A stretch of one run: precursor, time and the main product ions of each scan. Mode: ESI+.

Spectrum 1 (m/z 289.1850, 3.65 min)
110.067 [5]; 130.062 [5]; 134.098 [9]; 135.098 [6]; 137.085 [8]; 159.093 [9]; 174.072 [6]; 186.094 [5]; 186.114 [5]; 188.110 [6]; 189.130 [5]; 197.117 [5]; 198.078 [9]; 199.088 [37]; 200.093 [14]; 200.133 [8]; 212.146 [5]; 213.102 [41]; 214.108 [22]; 215.154 [9]; 227.117 [28]; 228.124 [76]; 229.132 [29]; 230.140 [12]; 231.145 [11]; 241.131 [11]; 242.137 [8]; 242.158 [7]; 243.148 [100]; 244.151 [18]; 257.164 [49]; 258.170 [83]; 259.141 [42]; 259.172 [15]; 274.167 [8]; 275.162 [6]

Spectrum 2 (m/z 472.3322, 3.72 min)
105.068 [4]; 109.098 [3]; 112.071 [4]; 119.086 [3]; 123.081 [4]; 131.082 [8]; 133.099 [4]; 147.109 [3]; 149.096 [20]; 149.131 [4]; 161.131 [32]; 163.112 [12]; 189.160 [4]; 213.161 [3]; 229.160 [3]; 253.194 [8]; 271.203 [100]; 272.210 [13]; 273.207 [3]; 355.261 [4]; 383.291 [28]; 394.308 [17]; 395.297 [5]; 412.320 [84]; 413.322 [22]; 454.336 [6]; 455.333 [3]

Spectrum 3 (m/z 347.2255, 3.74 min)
106.063 [5]; 123.056 [6]; 130.065 [16]; 131.069 [4]; 132.079 [6]; 136.062 [14]; 145.049 [7]; 146.057 [9]; 147.055 [10]; 149.070 [40]; 150.070 [7]; 158.061 [11]; 159.065 [10]; 161.069 [14]; 172.073 [6]; 174.055 [5]; 175.085 [100]; 176.090 [13]; 192.064 [26]; 203.080 [5]; 209.090 [8]; 218.080 [41]; 219.080 [8]; 221.090 [39]; 222.094 [5]; 230.190 [6]; 244.207 [16]; 268.204 [4]; 270.187 [14]; 284.201 [6]; 286.212 [4]; 287.212 [25]; 288.211 [8]; 312.191 [6]; 329.220 [9]; 330.207 [15]

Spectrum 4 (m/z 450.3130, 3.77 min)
105.066 [13]; 107.082 [13]; 109.100 [23]; 119.086 [12]; 121.101 [16]; 133.099 [22]; 135.118 [25]; 145.097 [14]; 147.114 [20]; 149.132 [23]; 158.082 [39]; 159.115 [15]; 161.131 [20]; 163.108 [18]; 163.150 [13]; 171.113 [14]; 175.113 [15]; 175.145 [27]; 177.126 [27]; 185.128 [17]; 191.144 [14]; 197.129 [15]; 199.148 [23]; 201.164 [73]; 203.141 [16]; 211.149 [22]; 215.181 [59]; 227.178 [19]; 229.156 [21]; 239.178 [17]; 254.204 [16]; 321.256 [51]; 339.266 [87]; 340.277 [13]; 414.300 [100]; 415.300 [25]

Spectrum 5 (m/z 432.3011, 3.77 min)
105.068 [14]; 107.087 [11]; 117.072 [7]; 119.081 [9]; 121.101 [12]; 123.115 [7]; 126.094 [10]; 133.102 [10]; 138.126 [8]; 140.111 [8]; 140.142 [8]; 147.116 [19]; 149.130 [10]; 159.120 [13]; 161.132 [31]; 175.146 [18]; 181.074 [8]; 184.097 [10]; 199.146 [9]; 201.160 [24]; 202.165 [9]; 209.134 [9]; 213.164 [13]; 215.177 [26]; 229.150 [13]; 239.192 [7]; 241.191 [12]; 254.203 [7]; 255.210 [24]; 256.214 [11]; 273.218 [13]; 321.260 [15]; 339.266 [23]; 412.357 [36]; 413.359 [13]; 430.371 [100]

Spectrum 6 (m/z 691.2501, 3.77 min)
94.075 [4]; 122.062 [4]; 137.065 [5]; 147.116 [4]; 171.116 [4]; 180.101 [4]; 190.091 [4]; 221.094 [5]; 227.023 [4]; 272.129 [14]; 279.145 [4]; 301.132 [5]; 309.112 [4]; 367.256 [5]; 397.207 [8]; 487.147 [4]; 513.169 [6]; 519.994 [5]; 539.996 [7]; 540.023 [9]; 589.189 [6]; 599.212 [4]; 600.219 [6]; 601.221 [6]; 602.025 [14]; 615.258 [6]; 618.241 [7]; 632.242 [12]; 639.999 [4]; 659.240 [6]; 660.231 [5]; 661.257 [9]; 661.814 [4]; 676.242 [10]; 689.358 [4]; 691.260 [100]

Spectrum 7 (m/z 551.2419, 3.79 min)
107.083 [10]; 109.025 [4]; 109.099 [6]; 120.091 [4]; 121.099 [11]; 131.081 [8]; 133.099 [14]; 134.096 [6]; 135.116 [40]; 136.123 [4]; 137.059 [5]; 145.097 [10]; 149.131 [19]; 157.102 [5]; 159.114 [21]; 173.133 [12]; 180.095 [7]; 187.109 [5]; 187.149 [9]; 189.160 [6]; 191.000 [8]; 205.193 [15]; 206.198 [4]; 215.178 [92]; 216.182 [9]; 222.053 [4]; 228.085 [4]; 233.190 [100]; 234.192 [19]; 257.166 [6]; 299.136 [6]; 300.181 [9]; 307.231 [6]; 325.237 [17]; 326.236 [5]; 549.376 [5]

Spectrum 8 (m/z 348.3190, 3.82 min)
81.032 [6]; 91.054 [30]; 119.084 [21]; 149.067 [5]; 157.072 [7]; 158.058 [6]; 162.970 [6]; 175.083 [5]; 184.078 [10]; 187.075 [12]; 189.077 [5]; 193.149 [5]; 219.079 [5]; 221.093 [6]; 240.272 [5]; 242.112 [6]; 256.262 [100]; 257.036 [5]; 257.271 [13]; 285.195 [6]; 286.190 [8]; 315.161 [5]

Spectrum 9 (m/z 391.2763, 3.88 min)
105.069 [9]; 107.084 [15]; 109.101 [8]; 119.084 [13]; 121.100 [13]; 133.100 [16]; 135.114 [7]; 143.085 [7]; 145.100 [23]; 147.115 [30]; 149.130 [13]; 159.115 [16]; 161.131 [19]; 173.132 [11]; 183.116 [8]; 185.131 [9]; 187.147 [13]; 189.162 [7]; 199.148 [21]; 201.163 [31]; 211.146 [10]; 213.162 [23]; 215.178 [100]; 216.182 [15]; 225.166 [9]; 243.173 [7]; 247.168 [8]; 259.170 [7]; 261.184 [17]; 309.257 [27]; 319.239 [10]; 327.267 [49]; 328.270 [10]; 337.251 [16]; 355.262 [28]; 373.273 [8]

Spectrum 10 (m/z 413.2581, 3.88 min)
105.071 [37]; 121.100 [33]; 133.103 [74]; 138.063 [28]; 145.058 [29]; 145.098 [85]; 147.117 [53]; 149.129 [41]; 157.106 [32]; 159.072 [28]; 159.113 [34]; 161.136 [53]; 165.122 [29]; 173.130 [67]; 180.098 [42]; 189.083 [28]; 189.166 [29]; 195.119 [33]; 199.144 [40]; 203.147 [43]; 227.174 [27]; 238.167 [30]; 239.184 [34]; 253.194 [27]; 255.212 [30]; 262.120 [27]; 270.012 [29]; 271.206 [100]; 271.237 [46]; 297.262 [31]; 321.257 [28]; 333.174 [30]; 339.227 [36]; 347.327 [28]; 410.317 [31]; 411.272 [36]

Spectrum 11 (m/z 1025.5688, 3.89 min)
155.069 [7]; 173.079 [5]; 349.156 [4]; 367.150 [12]; 385.137 [6]; 429.086 [4]; 452.280 [4]; 456.225 [12]; 457.215 [5]; 472.297 [3]; 510.230 [37]; 511.226 [10]; 635.245 [9]; 635.310 [100]; 636.252 [6]; 636.314 [23]; 637.335 [7]; 669.350 [3]

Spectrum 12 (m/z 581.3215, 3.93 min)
86.059 [29]; 119.085 [27]; 153.054 [26]; 173.063 [32]; 195.111 [28]; 199.077 [28]; 244.091 [40]; 289.126 [25]; 297.118 [36]; 395.164 [28]; 403.216 [26]; 456.244 [26]; 523.322 [26]; 561.215 [35]; 563.325 [100]; 564.334 [49]; 578.407 [37]; 579.379 [33]

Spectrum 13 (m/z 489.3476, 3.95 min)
107.085 [10]; 109.100 [13]; 119.081 [10]; 121.099 [17]; 133.099 [17]; 135.114 [11]; 145.099 [13]; 147.115 [12]; 159.115 [25]; 161.132 [28]; 163.111 [13]; 163.148 [10]; 173.132 [14]; 175.148 [28]; 177.163 [39]; 185.132 [11]; 187.147 [45]; 189.162 [86]; 191.141 [13]; 191.176 [20]; 199.146 [14]; 201.163 [91]; 202.166 [14]; 203.144 [9]; 203.179 [19]; 205.157 [100]; 206.160 [25]; 207.173 [15]; 215.177 [9]; 217.157 [10]; 219.174 [67]; 395.334 [15]; 407.330 [70]; 408.337 [18]; 425.341 [30]; 453.331 [10]

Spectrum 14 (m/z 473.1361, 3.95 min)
105.068 [17]; 109.100 [13]; 119.084 [20]; 121.076 [13]; 121.098 [26]; 124.115 [13]; 135.115 [22]; 145.101 [18]; 146.106 [13]; 147.111 [30]; 149.127 [13]; 157.104 [13]; 159.115 [29]; 161.130 [40]; 162.135 [14]; 169.101 [16]; 175.115 [21]; 175.145 [56]; 177.164 [46]; 179.143 [20]; 187.147 [80]; 189.159 [59]; 191.177 [18]; 201.159 [21]; 202.169 [33]; 203.149 [20]; 205.157 [100]; 206.160 [17]; 215.145 [13]; 219.178 [23]; 227.177 [13]; 229.159 [18]; 361.135 [31]; 407.339 [14]; 425.346 [15]; 445.105 [15]

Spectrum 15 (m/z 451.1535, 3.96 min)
86.057 [34]; 117.070 [10]; 145.100 [8]; 147.116 [14]; 159.114 [14]; 164.074 [9]; 176.034 [37]; 177.161 [13]; 181.091 [11]; 185.132 [8]; 201.169 [13]; 203.179 [9]; 208.060 [55]; 216.050 [8]; 225.077 [11]; 226.081 [9]; 243.047 [11]; 244.047 [17]; 252.064 [8]; 255.215 [8]; 260.045 [49]; 261.045 [13]; 262.045 [9]; 270.030 [18]; 274.061 [8]; 288.041 [100]; 289.039 [11]; 290.041 [22]; 316.074 [28]; 317.078 [9]; 334.083 [69]; 335.095 [12]; 336.085 [11]; 419.134 [31]; 420.145 [10]; 421.137 [12]

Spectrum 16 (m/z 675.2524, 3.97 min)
180.095 [8]; 189.157 [7]; 339.173 [6]; 445.186 [10]; 487.191 [6]; 497.182 [21]; 498.188 [5]; 514.173 [5]; 529.216 [9]; 530.211 [5]; 545.230 [6]; 555.182 [35]; 556.201 [19]; 557.193 [13]; 558.194 [7]; 573.200 [26]; 574.201 [6]; 574.232 [10]; 585.211 [8]; 586.232 [7]; 601.226 [8]; 602.235 [6]; 617.227 [15]; 622.033 [6]; 633.265 [7]; 643.243 [29]; 644.246 [43]; 645.244 [35]; 646.249 [19]; 657.276 [11]; 658.256 [7]; 660.168 [8]; 660.241 [100]; 661.245 [46]; 662.180 [6]; 662.238 [24]

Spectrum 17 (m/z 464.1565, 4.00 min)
123.083 [13]; 133.073 [12]; 163.077 [9]; 165.091 [12]; 173.131 [15]; 187.109 [11]; 201.082 [34]; 228.087 [12]; 230.104 [12]; 242.109 [25]; 243.112 [18]; 254.105 [16]; 255.120 [20]; 256.126 [42]; 257.126 [18]; 258.139 [15]; 268.128 [34]; 270.105 [12]; 270.139 [100]; 271.137 [15]; 282.141 [71]; 283.135 [12]; 285.162 [16]; 296.153 [28]; 297.165 [46]; 298.133 [19]; 298.171 [13]; 299.108 [10]; 308.158 [12]; 314.126 [12]; 384.177 [17]; 385.169 [12]; 386.187 [31]; 387.185 [13]; 425.310 [10]; 446.144 [11]

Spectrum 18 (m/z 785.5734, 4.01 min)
121.082 [6]; 121.101 [5]; 135.112 [7]; 149.130 [11]; 161.134 [7]; 181.124 [8]; 184.073 [8]; 215.060 [6]; 215.175 [12]; 219.170 [9]; 230.204 [7]; 233.195 [5]; 235.166 [6]; 237.104 [6]; 261.189 [9]; 275.196 [9]; 309.256 [11]; 321.260 [12]; 327.268 [26]; 337.249 [14]; 338.248 [6]; 339.262 [7]; 355.263 [40]; 356.294 [45]; 357.277 [100]; 358.284 [37]; 373.275 [70]; 374.273 [18]; 391.279 [24]; 392.286 [14]; 392.319 [5]; 397.327 [7]; 409.190 [6]; 413.257 [8]; 464.175 [6]; 465.223 [6]

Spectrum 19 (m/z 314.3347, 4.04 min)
93.074 [14]; 121.096 [17]; 127.004 [13]; 133.088 [16]; 157.175 [22]; 174.181 [64]; 186.219 [100]; 246.128 [22]; 312.230 [13]

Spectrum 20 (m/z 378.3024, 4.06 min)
95.059 [25]; 119.085 [3]; 123.037 [3]; 133.969 [8]; 142.996 [3]; 148.966 [3]; 201.093 [4]; 303.278 [4]; 305.294 [100]; 306.295 [20]; 317.303 [6]; 332.307 [40]; 333.308 [10]; 334.318 [15]; 335.318 [3]; 355.197 [3]; 378.307 [21]

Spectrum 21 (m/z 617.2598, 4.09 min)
107.081 [4]; 109.102 [7]; 113.060 [3]; 123.110 [4]; 135.117 [5]; 168.093 [3]; 181.078 [3]; 181.107 [4]; 201.054 [4]; 203.051 [4]; 231.100 [4]; 244.123 [3]; 265.004 [6]; 282.137 [3]; 283.018 [100]; 284.020 [4]; 287.948 [3]; 299.146 [3]; 315.170 [3]; 335.261 [37]; 336.261 [7]; 351.961 [5]; 391.969 [4]; 393.971 [8]; 405.166 [3]; 455.987 [8]; 457.983 [4]; 475.991 [6]; 477.992 [10]; 540.006 [23]; 558.031 [10]

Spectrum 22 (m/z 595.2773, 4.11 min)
91.055 [4]; 95.084 [11]; 107.083 [6]; 109.098 [4]; 121.100 [5]; 133.100 [5]; 135.115 [3]; 145.102 [3]; 149.132 [5]; 159.119 [3]; 173.020 [5]; 173.137 [3]; 180.099 [6]; 243.210 [3]; 335.257 [100]; 336.261 [27]; 337.260 [3]; 470.259 [5]

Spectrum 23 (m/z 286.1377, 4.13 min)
115.053 [21]; 135.043 [25]; 143.048 [23]; 144.052 [3]; 151.098 [3]; 159.042 [6]; 171.043 [21]; 172.047 [3]; 173.058 [9]; 201.054 [100]; 202.057 [14]

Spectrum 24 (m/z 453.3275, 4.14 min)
95.085 [14]; 105.069 [14]; 107.084 [34]; 119.083 [34]; 121.099 [24]; 131.084 [17]; 133.099 [33]; 145.100 [30]; 147.118 [18]; 153.092 [12]; 159.115 [56]; 160.116 [13]; 161.135 [15]; 173.131 [31]; 175.149 [18]; 177.163 [20]; 187.147 [57]; 188.153 [13]; 189.162 [74]; 190.165 [12]; 191.144 [13]; 191.179 [17]; 199.145 [13]; 201.162 [100]; 203.181 [30]; 213.164 [31]; 215.179 [52]; 217.158 [11]; 219.172 [49]; 227.178 [11]; 241.196 [12]; 243.214 [17]; 255.210 [15]; 261.183 [15]; 407.331 [32]; 408.340 [17]

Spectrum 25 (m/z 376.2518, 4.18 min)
95.084 [3]; 105.070 [3]; 107.083 [2]; 119.084 [4]; 121.100 [3]; 125.071 [4]; 126.053 [4]; 133.101 [4]; 135.115 [5]; 147.114 [8]; 149.132 [3]; 161.132 [4]; 173.134 [3]; 187.147 [3]; 189.161 [3]; 201.162 [4]; 208.143 [8]; 209.128 [26]; 210.124 [4]; 215.176 [4]; 218.127 [12]; 219.112 [3]; 229.194 [4]; 243.210 [3]; 247.169 [3]; 261.185 [3]; 275.174 [14]; 276.175 [3]; 292.200 [38]; 293.187 [26]; 294.193 [3]; 302.186 [39]; 303.189 [7]; 357.278 [3]; 358.250 [4]; 376.257 [100]

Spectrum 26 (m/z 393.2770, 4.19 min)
209.128 [10]; 218.127 [4]; 275.181 [3]; 292.202 [8]; 293.186 [14]; 302.183 [22]; 303.185 [5]; 376.259 [100]; 377.262 [19]

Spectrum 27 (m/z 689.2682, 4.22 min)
95.085 [31]; 172.115 [30]; 178.033 [21]; 187.135 [19]; 273.156 [23]; 275.205 [25]; 295.145 [18]; 357.273 [26]; 359.279 [18]; 377.228 [22]; 381.155 [19]; 399.162 [18]; 399.249 [29]; 445.184 [26]; 449.270 [19]; 477.991 [20]; 497.173 [25]; 498.181 [18]; 539.184 [18]; 540.002 [27]; 555.179 [59]; 556.184 [36]; 557.189 [21]; 570.175 [21]; 573.197 [20]; 599.263 [20]; 602.029 [30]; 630.487 [18]; 631.245 [25]; 657.256 [28]; 658.257 [21]; 659.258 [38]; 674.207 [27]; 674.257 [100]; 675.263 [62]; 676.279 [21]

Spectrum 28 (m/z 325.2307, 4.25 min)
79.049 [8]; 81.067 [14]; 91.052 [33]; 93.067 [58]; 95.084 [29]; 105.070 [52]; 107.084 [86]; 108.088 [10]; 109.099 [29]; 115.054 [8]; 117.068 [32]; 119.085 [48]; 121.100 [64]; 122.101 [8]; 123.119 [18]; 129.067 [8]; 131.084 [100]; 133.098 [35]; 134.102 [11]; 135.115 [52]; 145.100 [34]; 146.104 [10]; 147.114 [29]; 149.131 [37]; 150.099 [9]; 159.115 [40]; 161.130 [11]; 173.131 [29]; 187.149 [17]; 189.164 [20]; 205.156 [11]; 205.194 [17]; 215.178 [69]; 216.179 [17]; 233.189 [49]; 234.192 [8]

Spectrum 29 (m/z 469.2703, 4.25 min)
85.026 [14]; 91.038 [7]; 91.053 [21]; 93.068 [27]; 95.084 [29]; 97.026 [47]; 99.043 [8]; 101.020 [12]; 105.067 [19]; 107.085 [20]; 109.027 [10]; 109.101 [17]; 115.038 [9]; 119.086 [11]; 121.100 [37]; 122.104 [9]; 123.116 [8]; 127.038 [28]; 131.085 [23]; 133.099 [23]; 135.115 [20]; 145.049 [9]; 145.099 [25]; 147.113 [13]; 149.095 [10]; 149.129 [15]; 156.076 [7]; 159.115 [25]; 173.130 [20]; 187.148 [8]; 189.163 [8]; 215.179 [25]; 233.189 [18]; 307.226 [100]; 308.230 [18]; 335.218 [7]

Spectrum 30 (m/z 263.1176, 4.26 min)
91.048 [17]; 97.004 [8]; 97.028 [10]; 98.973 [48]; 105.069 [18]; 110.974 [8]; 112.988 [17]; 116.981 [9]; 118.995 [5]; 119.019 [9]; 131.000 [100]; 131.084 [11]; 132.001 [5]; 134.996 [12]; 140.985 [11]; 146.998 [5]; 149.010 [95]; 150.015 [7]; 152.981 [9]; 158.992 [9]; 161.013 [16]; 162.990 [5]; 167.022 [81]; 167.051 [5]; 171.000 [8]; 173.130 [5]; 177.004 [14]; 190.036 [9]; 191.024 [12]; 203.025 [15]; 207.015 [5]; 217.036 [8]; 225.080 [5]; 227.020 [11]; 231.089 [5]; 233.034 [10]

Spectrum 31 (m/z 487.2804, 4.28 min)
81.069 [16]; 91.054 [8]; 93.069 [23]; 95.082 [15]; 97.062 [10]; 105.068 [30]; 107.085 [22]; 109.097 [15]; 111.079 [10]; 119.084 [28]; 121.099 [41]; 123.111 [19]; 131.083 [23]; 133.096 [14]; 135.085 [9]; 135.115 [32]; 137.093 [9]; 145.101 [42]; 147.116 [26]; 149.095 [21]; 149.131 [42]; 159.115 [35]; 163.114 [13]; 165.120 [11]; 173.130 [39]; 174.133 [9]; 187.140 [9]; 205.198 [13]; 215.177 [100]; 233.191 [69]; 234.191 [14]; 307.226 [14]; 325.235 [13]; 383.174 [9]; 445.204 [11]; 447.242 [10]

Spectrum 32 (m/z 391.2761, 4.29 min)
105.068 [8]; 107.084 [12]; 109.100 [7]; 119.083 [9]; 121.100 [8]; 131.084 [7]; 133.100 [13]; 135.115 [7]; 143.085 [6]; 145.100 [65]; 146.103 [6]; 147.116 [18]; 149.132 [23]; 157.100 [8]; 159.116 [17]; 161.132 [11]; 171.116 [9]; 173.131 [8]; 185.132 [11]; 187.147 [11]; 199.147 [33]; 201.163 [26]; 209.132 [6]; 211.148 [6]; 213.164 [25]; 215.178 [27]; 227.142 [8]; 227.179 [16]; 245.152 [9]; 259.168 [6]; 309.257 [100]; 310.260 [21]; 319.241 [10]; 337.251 [24]; 355.262 [42]; 356.265 [9]

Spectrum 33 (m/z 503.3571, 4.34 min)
105.061 [49]; 106.044 [43]; 156.033 [54]; 159.112 [51]; 175.101 [59]; 175.145 [62]; 232.093 [47]; 233.188 [41]; 333.231 [77]; 337.262 [68]; 465.259 [100]; 475.265 [43]; 501.305 [44]

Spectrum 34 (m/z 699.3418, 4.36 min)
228.051 [4]; 261.216 [4]; 277.139 [13]; 293.050 [6]; 317.181 [4]; 321.042 [5]; 347.093 [7]; 358.164 [38]; 358.663 [13]; 359.169 [5]; 365.104 [12]; 421.132 [7]; 537.302 [100]; 538.304 [29]; 539.305 [6]; 697.348 [7]; 697.385 [5]

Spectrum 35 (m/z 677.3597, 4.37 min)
95.084 [4]; 107.084 [4]; 109.100 [7]; 121.099 [8]; 123.116 [6]; 131.084 [3]; 133.100 [3]; 135.115 [12]; 137.131 [3]; 145.049 [4]; 145.100 [5]; 147.115 [5]; 149.132 [11]; 159.116 [7]; 161.130 [5]; 163.059 [4]; 163.147 [7]; 173.131 [9]; 177.162 [4]; 187.147 [7]; 233.226 [4]; 243.210 [25]; 244.214 [6]; 261.221 [100]; 262.224 [19]; 279.232 [6]; 335.257 [25]; 336.260 [5]; 353.269 [18]; 354.270 [5]

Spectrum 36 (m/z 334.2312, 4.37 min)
84.078 [4]; 86.094 [26]; 87.099 [3]; 91.042 [4]; 95.082 [6]; 105.069 [7]; 107.083 [7]; 112.073 [15]; 113.058 [3]; 119.086 [4]; 121.103 [5]; 123.043 [100]; 124.047 [4]; 133.098 [4]; 135.113 [5]; 140.105 [3]; 145.063 [4]; 149.131 [5]; 154.122 [3]; 168.139 [4]; 215.180 [3]; 224.198 [9]; 225.199 [3]; 249.153 [3]

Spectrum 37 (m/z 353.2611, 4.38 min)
79.048 [16]; 91.052 [32]; 93.068 [39]; 95.083 [77]; 96.087 [21]; 97.098 [10]; 105.070 [34]; 107.084 [72]; 109.100 [60]; 117.065 [10]; 119.083 [34]; 121.100 [72]; 123.116 [25]; 131.085 [33]; 133.100 [30]; 135.116 [56]; 137.133 [9]; 145.100 [51]; 146.104 [8]; 147.116 [28]; 149.131 [40]; 151.113 [9]; 159.116 [18]; 161.127 [13]; 163.146 [32]; 173.132 [35]; 174.135 [11]; 175.148 [11]; 177.167 [9]; 187.147 [28]; 201.165 [12]; 243.208 [27]; 261.221 [100]; 262.220 [18]; 279.228 [13]; 335.256 [12]

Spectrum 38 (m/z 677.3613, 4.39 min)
93.068 [3]; 95.084 [7]; 107.083 [6]; 109.099 [8]; 119.084 [4]; 121.099 [9]; 123.115 [7]; 131.084 [4]; 133.100 [5]; 135.115 [12]; 137.132 [3]; 145.049 [3]; 145.100 [5]; 147.116 [7]; 149.131 [14]; 159.117 [8]; 161.131 [7]; 163.059 [4]; 163.148 [7]; 173.131 [10]; 175.147 [3]; 177.163 [4]; 187.148 [7]; 233.224 [4]; 243.210 [25]; 244.213 [4]; 261.221 [100]; 262.224 [19]; 279.231 [6]; 335.257 [22]; 336.262 [5]; 353.267 [17]; 354.273 [4]

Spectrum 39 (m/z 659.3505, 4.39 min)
85.028 [7]; 91.038 [5]; 93.069 [7]; 97.027 [23]; 99.043 [4]; 101.022 [5]; 105.067 [4]; 107.084 [9]; 109.026 [5]; 109.097 [6]; 115.038 [5]; 119.085 [7]; 121.100 [10]; 123.117 [4]; 127.038 [12]; 131.084 [5]; 133.099 [5]; 135.115 [20]; 145.048 [14]; 145.098 [5]; 147.117 [6]; 149.130 [9]; 163.146 [4]; 173.132 [6]; 183.065 [13]; 187.149 [5]; 201.076 [8]; 243.212 [9]; 259.207 [4]; 261.221 [31]; 262.227 [4]; 303.231 [4]; 335.257 [100]; 336.259 [27]; 363.254 [8]; 479.296 [8]

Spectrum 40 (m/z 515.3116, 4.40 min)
91.052 [11]; 95.084 [18]; 105.065 [7]; 107.083 [25]; 109.100 [15]; 117.068 [6]; 119.082 [9]; 121.100 [30]; 123.112 [14]; 131.084 [26]; 133.098 [16]; 135.115 [30]; 136.120 [6]; 143.086 [7]; 145.099 [23]; 147.118 [21]; 149.133 [29]; 159.114 [22]; 161.130 [25]; 163.146 [15]; 173.132 [35]; 175.147 [9]; 177.163 [11]; 187.150 [13]; 201.160 [8]; 243.209 [34]; 261.221 [100]; 262.224 [14]; 279.230 [13]; 333.231 [7]; 335.258 [30]; 336.263 [8]; 353.268 [15]; 445.235 [16]; 497.316 [6]; 513.357 [13]

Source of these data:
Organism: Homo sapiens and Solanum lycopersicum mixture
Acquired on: maXis
Extract: 70/30 methanol/water, SPE Oasis HLB
Serum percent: 0
Material: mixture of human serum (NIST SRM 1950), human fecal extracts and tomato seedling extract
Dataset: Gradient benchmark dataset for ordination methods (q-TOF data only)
